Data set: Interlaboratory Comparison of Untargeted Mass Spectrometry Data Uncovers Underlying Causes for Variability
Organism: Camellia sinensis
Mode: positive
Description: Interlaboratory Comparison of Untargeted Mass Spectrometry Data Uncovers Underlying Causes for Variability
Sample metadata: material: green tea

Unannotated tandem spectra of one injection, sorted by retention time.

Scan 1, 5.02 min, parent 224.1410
{"mz": [60.081, 79.054, 93.071, 94.075, 97.968, 101.950, 121.066, 137.966, 165.055, 166.059], "intensity": [54, 90, 385, 49, 45, 290, 274, 43, 1000, 114]}

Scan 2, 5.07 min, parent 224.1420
{"mz": [79.055, 93.070, 97.970, 101.951, 119.050, 121.066, 122.069, 142.976, 165.056, 166.059], "intensity": [42, 321, 45, 190, 38, 292, 32, 41, 1000, 109]}

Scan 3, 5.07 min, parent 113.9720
{"mz": [59.074, 72.043, 72.937, 77.038, 89.038, 89.934, 91.001, 92.997, 96.050], "intensity": [299, 184, 252, 1000, 116, 272, 469, 211, 122]}

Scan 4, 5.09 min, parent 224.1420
{"mz": [79.055, 93.070, 94.076, 97.970, 99.971, 101.951, 121.066, 138.971, 165.055, 166.060], "intensity": [72, 311, 36, 36, 35, 223, 195, 36, 1000, 77]}

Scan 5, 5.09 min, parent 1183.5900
{"mz": [625.159, 626.163], "intensity": [1000, 268]}

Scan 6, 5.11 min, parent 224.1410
{"mz": [79.054, 93.070, 94.071, 97.968, 101.951, 119.051, 121.065, 141.957, 165.055, 166.059], "intensity": [67, 309, 63, 63, 228, 54, 360, 77, 1000, 69]}

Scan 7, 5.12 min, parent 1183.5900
{"mz": [139.052, 215.144, 365.091, 583.200, 625.146, 625.171, 626.163, 774.387, 817.342, 1133.353], "intensity": [189, 194, 319, 215, 1000, 889, 286, 215, 223, 178]}

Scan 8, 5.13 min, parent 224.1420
{"mz": [58.067, 79.056, 93.071, 99.971, 101.951, 119.045, 121.065, 142.973, 165.055, 166.059], "intensity": [32, 87, 281, 40, 253, 31, 330, 47, 1000, 125]}

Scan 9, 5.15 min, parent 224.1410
{"mz": [58.065, 79.055, 93.070, 97.969, 101.952, 119.050, 121.066, 141.933, 165.055, 166.058], "intensity": [34, 70, 295, 38, 225, 48, 309, 32, 1000, 105]}

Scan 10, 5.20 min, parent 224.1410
{"mz": [79.055, 93.070, 97.969, 101.951, 121.066, 142.978, 165.056, 166.058, 186.126, 187.131], "intensity": [73, 243, 80, 324, 390, 67, 1000, 103, 149, 767]}

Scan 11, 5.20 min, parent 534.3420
{"mz": [104.107, 105.112, 184.074, 498.295, 499.294, 516.309, 517.312, 518.315], "intensity": [335, 29, 391, 75, 45, 1000, 254, 41]}

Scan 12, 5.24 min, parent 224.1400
{"mz": [60.080, 79.054, 93.070, 97.970, 101.951, 119.050, 121.065, 142.984, 165.055, 166.059], "intensity": [49, 118, 279, 74, 326, 61, 280, 50, 1000, 90]}

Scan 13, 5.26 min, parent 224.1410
{"mz": [60.080, 79.055, 93.070, 97.970, 101.951, 119.050, 121.066, 141.958, 165.055, 166.059], "intensity": [39, 91, 242, 43, 253, 59, 221, 34, 1000, 59]}

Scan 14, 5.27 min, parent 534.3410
{"mz": [104.107, 184.074, 185.078, 498.301, 499.304, 516.309, 517.311, 518.315], "intensity": [418, 460, 38, 82, 31, 1000, 341, 85]}

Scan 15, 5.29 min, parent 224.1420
{"mz": [79.053, 91.054, 93.070, 99.967, 101.950, 119.050, 121.065, 141.960, 165.055, 166.059], "intensity": [69, 72, 321, 37, 267, 71, 301, 46, 1000, 111]}

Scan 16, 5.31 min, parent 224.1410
{"mz": [58.065, 79.054, 93.070, 97.967, 101.951, 119.049, 121.065, 165.056, 166.058, 182.961], "intensity": [41, 92, 243, 47, 309, 69, 323, 1000, 69, 36]}

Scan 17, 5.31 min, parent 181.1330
{"mz": [95.974, 97.969, 98.962, 100.957, 101.951, 107.086, 135.116, 139.991, 141.962, 163.112], "intensity": [179, 219, 1000, 435, 105, 169, 176, 170, 97, 126]}

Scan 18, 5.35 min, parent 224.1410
{"mz": [79.054, 81.070, 93.071, 97.969, 101.950, 121.066, 133.103, 142.980, 165.055, 166.059], "intensity": [79, 26, 325, 30, 186, 288, 28, 55, 1000, 117]}

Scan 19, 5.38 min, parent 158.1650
{"mz": [57.069, 102.092, 103.095, 117.959, 129.067, 131.081], "intensity": [76, 1000, 80, 116, 21, 22]}

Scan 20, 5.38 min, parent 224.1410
{"mz": [79.055, 91.056, 93.070, 101.951, 119.052, 121.065, 142.976, 165.055, 166.057, 207.030], "intensity": [48, 34, 317, 165, 43, 256, 43, 1000, 122, 73]}

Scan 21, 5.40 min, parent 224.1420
{"mz": [79.055, 93.070, 101.950, 121.066, 142.979, 165.055, 166.058, 207.032, 208.034, 209.031], "intensity": [111, 384, 243, 380, 62, 1000, 130, 300, 85, 55]}

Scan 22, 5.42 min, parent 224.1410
{"mz": [60.083, 79.056, 91.057, 93.071, 101.951, 121.065, 165.056, 166.059, 182.961, 207.030], "intensity": [36, 107, 53, 249, 294, 271, 1000, 81, 40, 54]}

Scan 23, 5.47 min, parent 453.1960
{"mz": [149.023, 155.071, 156.074, 193.050, 237.076, 238.080, 281.102, 365.124, 409.150, 410.153], "intensity": [53, 1000, 95, 392, 524, 75, 207, 141, 741, 194]}

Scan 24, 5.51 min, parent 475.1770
{"mz": [109.102, 147.119, 216.059, 261.224, 304.263, 335.257, 336.258, 389.319, 415.217, 458.268], "intensity": [56, 80, 82, 124, 63, 1000, 292, 57, 52, 108]}

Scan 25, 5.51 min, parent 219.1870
{"mz": [58.064, 119.048, 133.102, 136.931, 161.132, 163.040, 175.148, 178.123, 203.143, 204.146], "intensity": [62, 147, 80, 231, 63, 123, 64, 173, 1000, 90]}

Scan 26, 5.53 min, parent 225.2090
{"mz": [61.040, 83.085, 93.070, 100.113, 101.115, 101.951, 121.066, 143.118, 144.123, 165.056], "intensity": [36, 118, 40, 1000, 74, 40, 30, 335, 31, 111]}

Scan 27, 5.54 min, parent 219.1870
{"mz": [118.920, 119.049, 121.102, 133.101, 136.931, 163.038, 175.148, 178.122, 203.142, 204.148], "intensity": [51, 224, 49, 62, 184, 185, 49, 336, 1000, 183]}

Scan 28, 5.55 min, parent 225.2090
{"mz": [61.040, 83.086, 93.070, 100.113, 101.116, 101.950, 143.118, 144.121, 165.056], "intensity": [35, 98, 26, 1000, 75, 35, 286, 27, 88]}

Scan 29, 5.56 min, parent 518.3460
{"mz": [104.107, 104.116, 138.058, 184.074, 185.078, 346.265, 499.369, 500.307, 500.333, 501.324], "intensity": [469, 84, 85, 1000, 66, 71, 67, 121, 65, 76]}

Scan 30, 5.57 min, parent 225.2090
{"mz": [83.086, 93.070, 100.113, 101.116, 101.950, 121.067, 122.069, 143.118, 165.055, 166.059], "intensity": [106, 169, 1000, 70, 163, 191, 46, 288, 495, 110]}

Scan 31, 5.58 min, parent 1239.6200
{"mz": [419.328, 437.354, 625.155, 626.156, 627.153, 637.408], "intensity": [51, 66, 1000, 273, 50, 150]}

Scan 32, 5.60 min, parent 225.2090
{"mz": [79.056, 83.085, 93.070, 100.112, 101.951, 121.065, 142.975, 143.119, 165.055, 166.058], "intensity": [162, 143, 378, 895, 331, 330, 87, 206, 1000, 197]}

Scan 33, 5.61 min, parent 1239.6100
{"mz": [115.038, 179.180, 184.072, 339.092, 419.334, 420.333, 497.354, 507.393, 625.155, 626.163], "intensity": [93, 93, 90, 174, 201, 94, 91, 128, 1000, 302]}

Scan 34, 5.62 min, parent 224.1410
{"mz": [58.065, 79.055, 93.070, 100.112, 101.950, 121.065, 122.069, 143.119, 165.055, 166.057], "intensity": [41, 94, 338, 251, 130, 319, 28, 98, 1000, 99]}

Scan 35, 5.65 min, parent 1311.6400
{"mz": [131.049, 419.337, 437.347, 655.158, 659.131, 1009.464, 1010.018, 1049.463, 1281.591, 1282.578], "intensity": [303, 380, 459, 765, 461, 315, 375, 486, 1000, 640]}

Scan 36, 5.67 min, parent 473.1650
{"mz": [149.025, 193.049, 341.065, 342.066, 385.092, 386.095, 429.118, 430.121, 431.125], "intensity": [77, 40, 179, 33, 366, 88, 1000, 265, 41]}

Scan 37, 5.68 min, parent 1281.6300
{"mz": [131.049, 163.063, 343.061, 489.368, 490.372, 625.161, 626.156, 627.161, 679.415, 680.418], "intensity": [118, 114, 80, 151, 77, 1000, 279, 79, 653, 320]}

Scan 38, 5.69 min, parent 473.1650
{"mz": [149.024, 193.050, 341.066, 342.069, 385.092, 386.094, 429.118, 430.121, 431.125], "intensity": [97, 70, 166, 27, 396, 80, 1000, 208, 35]}

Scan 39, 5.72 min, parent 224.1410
{"mz": [79.054, 93.071, 100.111, 101.951, 119.050, 121.066, 142.975, 143.123, 165.056, 166.060], "intensity": [94, 274, 136, 229, 62, 267, 43, 30, 1000, 69]}

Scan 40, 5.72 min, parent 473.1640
{"mz": [184.077, 193.054, 261.225, 335.258, 341.059, 352.136, 385.094, 386.095, 429.119, 430.115], "intensity": [76, 76, 146, 216, 137, 95, 320, 132, 1000, 137]}

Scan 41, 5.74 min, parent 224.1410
{"mz": [58.067, 79.053, 91.056, 93.070, 100.112, 101.950, 119.048, 121.066, 165.055, 166.057], "intensity": [41, 87, 26, 355, 138, 131, 50, 329, 1000, 72]}

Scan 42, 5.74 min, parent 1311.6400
{"mz": [145.049, 163.058, 335.095, 339.096, 419.329, 511.355, 529.366, 655.169, 655.213, 656.171], "intensity": [61, 67, 67, 125, 70, 72, 76, 1000, 59, 260]}

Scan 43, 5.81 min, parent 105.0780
{"mz": [66.963, 70.065, 77.040, 78.041, 79.054, 80.055, 103.056], "intensity": [98, 63, 717, 90, 974, 37, 1000]}

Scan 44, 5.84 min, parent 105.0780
{"mz": [79.054, 80.056], "intensity": [1000, 398]}

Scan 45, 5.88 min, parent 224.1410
{"mz": [79.053, 93.070, 94.073, 100.112, 101.951, 119.050, 121.065, 142.978, 165.054, 166.059], "intensity": [70, 274, 57, 59, 223, 43, 290, 39, 1000, 72]}

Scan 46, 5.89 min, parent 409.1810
{"mz": [159.114, 371.160], "intensity": [1000, 600]}

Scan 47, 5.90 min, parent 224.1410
{"mz": [79.054, 93.070, 100.113, 101.951, 119.048, 121.065, 122.069, 143.117, 165.055, 166.058], "intensity": [79, 402, 86, 216, 60, 248, 40, 26, 1000, 77]}

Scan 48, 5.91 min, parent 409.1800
{"mz": [98.069, 184.076, 212.088, 251.078, 273.116, 284.061, 309.059, 310.277, 370.191, 391.341], "intensity": [315, 586, 389, 389, 414, 321, 315, 1000, 376, 403]}

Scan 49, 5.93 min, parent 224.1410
{"mz": [79.055, 93.071, 100.112, 101.951, 119.050, 121.066, 142.977, 143.121, 165.055, 166.058], "intensity": [88, 252, 84, 226, 57, 314, 46, 42, 1000, 74]}

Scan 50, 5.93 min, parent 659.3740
{"mz": [207.097, 211.147, 283.150, 345.189, 359.207, 377.039, 419.333, 420.336, 497.082, 569.095], "intensity": [428, 288, 1000, 220, 257, 340, 237, 230, 186, 248]}

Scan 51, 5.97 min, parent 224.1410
{"mz": [60.081, 79.056, 93.070, 99.970, 100.113, 101.950, 119.048, 121.065, 165.056, 166.059], "intensity": [29, 97, 320, 45, 75, 266, 69, 357, 1000, 131]}

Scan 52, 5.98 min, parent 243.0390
{"mz": [72.044, 119.050, 124.085, 136.027, 149.028, 153.980, 162.086, 164.043, 179.061, 205.112], "intensity": [1000, 474, 329, 353, 355, 587, 269, 350, 907, 245]}

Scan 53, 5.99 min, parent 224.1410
{"mz": [79.055, 93.071, 99.967, 100.113, 101.950, 119.049, 121.065, 137.089, 165.055, 166.059], "intensity": [98, 316, 51, 77, 175, 39, 360, 30, 1000, 110]}

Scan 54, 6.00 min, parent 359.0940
{"mz": [300.063, 313.035, 315.046, 328.057, 329.062, 343.043, 344.054, 345.056], "intensity": [40, 47, 37, 471, 93, 43, 1000, 219]}

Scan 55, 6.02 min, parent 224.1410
{"mz": [79.055, 93.071, 94.074, 100.112, 101.951, 119.051, 121.066, 142.978, 165.056, 166.057], "intensity": [106, 329, 36, 66, 218, 41, 253, 41, 1000, 97]}

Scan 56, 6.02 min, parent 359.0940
{"mz": [119.049, 127.045, 287.083, 303.072, 313.038, 328.058, 329.030, 329.060, 344.054, 345.069], "intensity": [185, 135, 114, 121, 97, 595, 97, 130, 1000, 111]}

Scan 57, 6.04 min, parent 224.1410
{"mz": [60.079, 79.056, 93.070, 100.111, 101.950, 119.049, 121.065, 122.070, 165.055, 166.060], "intensity": [29, 57, 315, 110, 226, 36, 228, 51, 1000, 100]}

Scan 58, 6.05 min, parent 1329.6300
{"mz": [343.060, 625.157, 626.159, 727.413, 728.413, 729.422], "intensity": [57, 1000, 307, 594, 279, 53]}

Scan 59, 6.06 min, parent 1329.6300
{"mz": [625.158, 626.161, 727.416, 728.420, 729.422], "intensity": [1000, 266, 731, 285, 109]}

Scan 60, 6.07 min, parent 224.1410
{"mz": [58.065, 79.055, 91.053, 93.071, 100.113, 101.951, 119.050, 121.065, 165.055, 166.061], "intensity": [50, 41, 34, 319, 50, 168, 37, 356, 1000, 94]}

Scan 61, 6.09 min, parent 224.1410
{"mz": [58.064, 79.056, 93.070, 94.076, 100.113, 101.949, 119.050, 121.065, 165.055, 166.059], "intensity": [40, 61, 243, 47, 40, 203, 44, 266, 1000, 80]}

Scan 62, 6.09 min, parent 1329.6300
{"mz": [405.312, 435.322, 535.378, 553.383, 554.395, 625.156, 626.157, 695.475, 727.405, 1138.333], "intensity": [212, 256, 292, 196, 197, 1000, 337, 200, 340, 252]}

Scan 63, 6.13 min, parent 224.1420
{"mz": [60.080, 79.054, 91.054, 93.070, 100.112, 101.951, 121.066, 122.069, 165.056, 166.060], "intensity": [34, 74, 45, 392, 66, 288, 228, 43, 1000, 95]}

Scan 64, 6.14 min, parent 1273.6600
{"mz": [163.057, 295.100, 339.093, 435.328, 453.338, 503.382, 535.381, 553.392, 554.379, 571.398], "intensity": [249, 217, 1000, 422, 275, 225, 362, 741, 242, 418]}

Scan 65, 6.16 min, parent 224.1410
{"mz": [60.082, 79.054, 93.070, 94.073, 100.111, 101.951, 119.052, 121.066, 165.055, 166.058], "intensity": [32, 63, 357, 36, 56, 224, 52, 303, 1000, 53]}

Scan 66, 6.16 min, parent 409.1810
{"mz": [164.938, 184.070, 208.050, 255.157, 268.008, 278.206, 289.103, 300.109, 326.910, 371.164], "intensity": [670, 550, 541, 578, 872, 624, 688, 633, 560, 1000]}

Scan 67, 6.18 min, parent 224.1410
{"mz": [79.053, 91.056, 93.071, 100.113, 101.951, 119.049, 121.066, 137.966, 165.055, 166.057], "intensity": [126, 40, 314, 41, 215, 35, 229, 55, 1000, 92]}

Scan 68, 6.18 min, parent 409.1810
{"mz": [85.100, 137.029, 171.999, 178.125, 201.169, 203.175, 255.210, 263.259, 289.107, 326.078], "intensity": [594, 576, 481, 594, 792, 510, 615, 576, 1000, 519]}

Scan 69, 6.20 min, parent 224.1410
{"mz": [79.055, 91.053, 93.070, 100.114, 101.951, 119.049, 121.065, 137.963, 165.055, 166.057], "intensity": [128, 41, 367, 53, 225, 55, 292, 31, 1000, 49]}

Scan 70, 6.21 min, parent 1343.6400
{"mz": [339.092, 405.315, 417.324, 435.325, 453.335, 583.377, 601.398, 625.158, 626.166, 741.430], "intensity": [103, 96, 143, 214, 201, 97, 125, 1000, 259, 410]}

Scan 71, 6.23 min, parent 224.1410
{"mz": [60.080, 79.054, 91.054, 93.071, 101.950, 119.049, 121.065, 142.977, 165.056, 166.057], "intensity": [39, 77, 56, 317, 214, 59, 268, 36, 1000, 52]}

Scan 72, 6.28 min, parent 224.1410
{"mz": [60.081, 79.055, 93.070, 94.074, 101.952, 119.046, 121.066, 122.068, 165.056, 166.059], "intensity": [47, 79, 299, 57, 231, 56, 280, 52, 1000, 126]}

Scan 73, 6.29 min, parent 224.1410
{"mz": [60.081, 79.055, 93.071, 94.073, 100.114, 101.949, 119.049, 121.066, 165.055, 166.060], "intensity": [36, 86, 415, 32, 69, 219, 34, 308, 1000, 124]}

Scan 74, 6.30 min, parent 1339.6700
{"mz": [417.319, 435.329, 436.328, 453.334, 454.343, 535.382, 553.384, 601.390, 625.160, 626.164], "intensity": [291, 467, 307, 520, 285, 325, 285, 572, 1000, 357]}

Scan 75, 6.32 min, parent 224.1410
{"mz": [60.080, 79.053, 91.056, 93.070, 94.074, 101.951, 121.066, 141.934, 165.055, 166.058], "intensity": [54, 54, 62, 330, 57, 236, 304, 42, 1000, 131]}

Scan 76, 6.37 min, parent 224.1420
{"mz": [58.065, 79.055, 93.071, 101.951, 119.048, 121.066, 137.963, 142.979, 165.055, 166.060], "intensity": [31, 77, 301, 261, 56, 275, 35, 54, 1000, 65]}

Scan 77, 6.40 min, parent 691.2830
{"mz": [184.073, 676.414], "intensity": [1000, 444]}

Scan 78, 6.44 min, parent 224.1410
{"mz": [58.065, 79.054, 93.070, 100.115, 101.950, 121.066, 137.967, 142.977, 165.055, 166.057], "intensity": [46, 80, 411, 44, 179, 246, 40, 51, 1000, 102]}

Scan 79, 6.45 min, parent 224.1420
{"mz": [79.055, 93.070, 94.075, 101.950, 119.050, 121.065, 141.932, 142.978, 165.055, 166.059], "intensity": [79, 291, 41, 267, 62, 269, 49, 51, 1000, 117]}

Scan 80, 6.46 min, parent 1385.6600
{"mz": [406.315, 417.317, 583.372, 625.153, 626.153, 783.415, 783.451, 784.438, 1083.251, 1325.586], "intensity": [149, 218, 166, 1000, 156, 213, 476, 172, 209, 188]}

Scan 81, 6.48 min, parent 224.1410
{"mz": [79.054, 93.070, 100.114, 101.950, 119.051, 121.066, 122.070, 141.933, 165.055, 166.058], "intensity": [58, 515, 40, 205, 47, 330, 54, 38, 1000, 88]}

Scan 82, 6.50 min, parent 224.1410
{"mz": [79.054, 93.070, 94.074, 100.112, 101.951, 119.050, 121.066, 122.069, 165.056, 166.059], "intensity": [119, 408, 30, 35, 231, 72, 278, 41, 1000, 124]}

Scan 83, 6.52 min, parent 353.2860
{"mz": [81.071, 109.102, 121.101, 123.117, 135.117, 149.133, 173.133, 243.211, 261.222, 262.224], "intensity": [92, 89, 97, 105, 111, 100, 90, 210, 1000, 230]}

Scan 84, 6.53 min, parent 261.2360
{"mz": [81.069, 93.070, 107.085, 121.102, 135.119, 149.134, 161.132, 163.150, 243.209, 244.212], "intensity": [263, 416, 389, 332, 602, 506, 222, 347, 1000, 227]}

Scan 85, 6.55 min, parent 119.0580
{"mz": [58.064, 59.072, 65.038, 70.013, 77.039, 81.071, 82.051, 91.055, 92.056, 109.064], "intensity": [28, 48, 33, 23, 108, 22, 23, 1000, 55, 44]}

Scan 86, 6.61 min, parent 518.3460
{"mz": [86.097, 104.108, 105.111, 184.074, 185.078, 258.111, 500.315, 501.318], "intensity": [22, 610, 33, 1000, 64, 31, 239, 68]}

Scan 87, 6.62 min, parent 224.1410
{"mz": [79.055, 93.070, 99.970, 100.113, 101.951, 119.049, 121.066, 122.070, 165.055, 166.059], "intensity": [72, 334, 29, 69, 168, 57, 288, 41, 1000, 95]}

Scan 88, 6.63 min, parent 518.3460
{"mz": [86.097, 104.108, 105.111, 184.074, 185.077, 258.110, 335.261, 500.314, 501.318], "intensity": [20, 645, 41, 1000, 71, 38, 31, 237, 79]}

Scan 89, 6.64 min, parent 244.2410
{"mz": [62.061, 71.087, 85.102, 95.085, 109.102, 124.089, 183.175, 226.217, 227.201, 228.204], "intensity": [723, 75, 110, 123, 98, 123, 100, 242, 1000, 160]}

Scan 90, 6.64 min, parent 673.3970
{"mz": [177.089, 207.098, 208.102, 283.152, 284.151, 329.194, 359.204, 360.209], "intensity": [25, 345, 36, 1000, 143, 31, 424, 45]}

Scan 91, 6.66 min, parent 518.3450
{"mz": [104.108, 105.111, 184.073, 185.079, 335.257, 419.326, 500.309, 500.333, 501.309, 501.338], "intensity": [620, 44, 1000, 56, 122, 33, 159, 57, 98, 31]}

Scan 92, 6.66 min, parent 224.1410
{"mz": [58.066, 60.081, 79.055, 93.070, 94.074, 101.951, 121.064, 142.978, 165.055, 166.055], "intensity": [33, 50, 60, 325, 52, 192, 278, 31, 1000, 62]}

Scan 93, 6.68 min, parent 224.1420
{"mz": [79.054, 93.070, 100.112, 101.951, 119.048, 121.064, 122.071, 142.937, 165.055, 166.059], "intensity": [100, 323, 58, 189, 42, 290, 42, 25, 1000, 63]}

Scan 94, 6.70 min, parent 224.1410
{"mz": [79.054, 93.071, 100.112, 101.950, 119.051, 121.066, 122.071, 142.977, 165.056, 166.058], "intensity": [98, 317, 51, 211, 42, 374, 43, 51, 1000, 124]}

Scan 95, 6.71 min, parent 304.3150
{"mz": [91.056, 139.037, 212.237, 213.240, 225.012, 245.192], "intensity": [508, 233, 1000, 164, 48, 48]}

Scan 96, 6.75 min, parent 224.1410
{"mz": [58.065, 79.054, 93.071, 101.950, 119.050, 121.066, 122.070, 165.055, 166.057, 182.966], "intensity": [34, 78, 241, 221, 70, 298, 68, 1000, 96, 39]}

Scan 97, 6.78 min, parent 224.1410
{"mz": [79.055, 91.056, 93.071, 100.112, 101.950, 119.049, 121.066, 142.978, 165.055, 166.060], "intensity": [62, 41, 300, 27, 234, 43, 276, 33, 1000, 105]}

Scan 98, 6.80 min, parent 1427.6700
{"mz": [572.762, 625.158, 626.143, 626.176, 627.160, 825.452, 826.456, 827.462], "intensity": [43, 849, 73, 102, 43, 1000, 364, 157]}

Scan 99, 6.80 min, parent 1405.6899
{"mz": [339.087, 417.316, 435.327, 535.377, 565.373, 583.379, 685.412, 785.464, 803.469, 804.475], "intensity": [400, 1000, 712, 404, 676, 457, 344, 524, 769, 563]}

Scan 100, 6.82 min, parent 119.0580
{"mz": [59.076, 65.039, 72.080, 77.039, 91.055, 92.065, 93.033, 109.062, 114.144], "intensity": [36, 30, 27, 106, 1000, 27, 21, 55, 28]}
